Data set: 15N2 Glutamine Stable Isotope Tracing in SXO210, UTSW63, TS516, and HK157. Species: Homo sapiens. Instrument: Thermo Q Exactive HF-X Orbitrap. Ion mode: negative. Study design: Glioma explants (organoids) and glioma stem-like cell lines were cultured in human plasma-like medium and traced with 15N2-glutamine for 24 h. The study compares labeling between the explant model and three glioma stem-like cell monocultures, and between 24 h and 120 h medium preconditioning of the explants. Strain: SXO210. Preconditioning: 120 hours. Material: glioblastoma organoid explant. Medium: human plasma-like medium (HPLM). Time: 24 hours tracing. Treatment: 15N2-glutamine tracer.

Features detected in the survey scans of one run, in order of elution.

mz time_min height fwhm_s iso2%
72.009 11.71 6.9e4 18 -
117.929 11.73 9.6e5 12 -
121.005 11.73 3.4e5 14 -
225.211 11.73 1.8e5 23 -
194.901 11.73 1.4e5 13 -
128.036 11.75 3.8e5 8 -
99.926 11.75 1.5e5 12 -
298.932 11.75 7.1e4 40 -
194.855 11.77 1.7e5 12 -
116.905 11.77 1.3e5 12 -
145.051 11.77 1.2e5 13 -
139.975 11.77 7.7e4 83 -
521.984 11.77 6.2e4 14 -
90.028 11.77 5.5e4 21 -
165.058 11.79 9.8e5 5 -
236.918 11.79 8.6e4 70 -
242.967 11.79 5.6e4 32 -
165.007 11.81 2.7e5 24 -
246.981 11.81 1.6e5 141 -
176.895 11.81 1.6e5 16 -
340.924 11.81 1.6e5 90 -
154.966 11.81 7.7e4 9 -
579.028 11.81 7.0e4 16 -
112.986 11.83 1.8e5 188 -
272.880 11.83 7.7e4 13 -
408.900 11.83 6.9e4 15 -
149.945 11.83 6.8e4 32 -
94.993 11.84 2.9e5 25 -
103.040 11.84 8.2e4 39 -
225.062 11.84 6.1e4 28 -
75.009 11.86 3.9e5 245 -
99.009 11.86 9.6e4 7 -
184.938 11.86 7.2e4 66 -
204.913 11.86 6.9e4 12 -
154.015 11.86 6.6e4 17 -
165.032 11.88 2.2e5 30 -
94.982 11.88 6.5e4 13 -
177.903 11.88 5.4e4 47 -
84.009 11.88 5.4e4 25 -
165.002 11.90 2.1e5 17 -
168.989 11.90 8.6e4 12 -
470.895 11.90 6.8e4 13 -
139.938 11.90 6.7e4 8 -
269.249 11.90 5.7e4 15 -
538.861 11.90 5.4e4 31 -
99.926 11.92 1.8e5 13 -
165.041 11.92 1.3e5 14 -
165.056 11.92 5.7e4 7 -
328.985 11.92 5.5e4 9 -
193.911 11.96 6.7e4 23 -
165.057 11.98 6.2e5 7 -
121.005 11.98 3.5e5 18 -
165.027 11.98 2.4e5 31 -
76.970 11.98 2.2e5 29 -
113.061 11.98 6.5e4 40 -
225.209 12.00 2.0e5 30 -
105.019 12.00 1.4e5 44 -
154.966 12.00 8.1e4 38 -
100.004 12.02 9.0e4 24 -
116.905 12.04 1.8e5 18 -
202.943 12.04 8.6e4 15 -
344.959 12.04 8.1e4 46 -
352.997 12.04 7.1e4 8 -
119.038 12.04 6.8e4 24 -
194.947 12.06 6.8e4 14 -
116.072 12.06 5.9e4 20 -
269.213 12.06 5.4e4 13 -
166.026 12.08 9.4e4 15 -
313.053 12.08 7.5e4 44 -
185.082 12.08 5.7e4 35 -
146.025 12.09 2.3e5 216 -
116.035 12.09 1.6e5 99 -
158.989 12.09 1.4e5 40 -
116.934 12.09 9.1e4 7 -
229.954 12.09 6.2e4 12 -
123.020 12.09 5.6e4 10 -
87.046 12.11 3.5e5 8 -
165.037 12.11 2.3e5 14 -
142.996 12.11 2.0e5 141 -
119.032 12.11 1.2e5 14 -
338.984 12.11 8.6e4 53 -
131.071 12.11 5.9e4 31 -
165.060 12.13 1.0e6 12 -
74.025 12.13 2.6e5 16 -
166.027 12.13 6.1e4 20 -
270.889 12.15 3.2e5 59 -
165.040 12.15 1.3e5 9 -
157.994 12.15 8.9e4 29 -
158.994 12.15 6.6e4 7 -
297.244 12.15 5.4e4 6 -
165.016 12.17 8.4e5 9 -
194.902 12.17 1.8e5 12 -
109.041 12.17 1.6e5 5 -
143.916 12.17 8.7e4 60 -
236.888 12.17 6.8e4 53 -
155.038 12.17 6.4e4 47 -
274.880 12.19 4.4e5 55 -
194.911 12.19 1.8e5 9 -
272.967 12.19 5.4e4 30 -
94.993 12.21 3.2e5 15 -
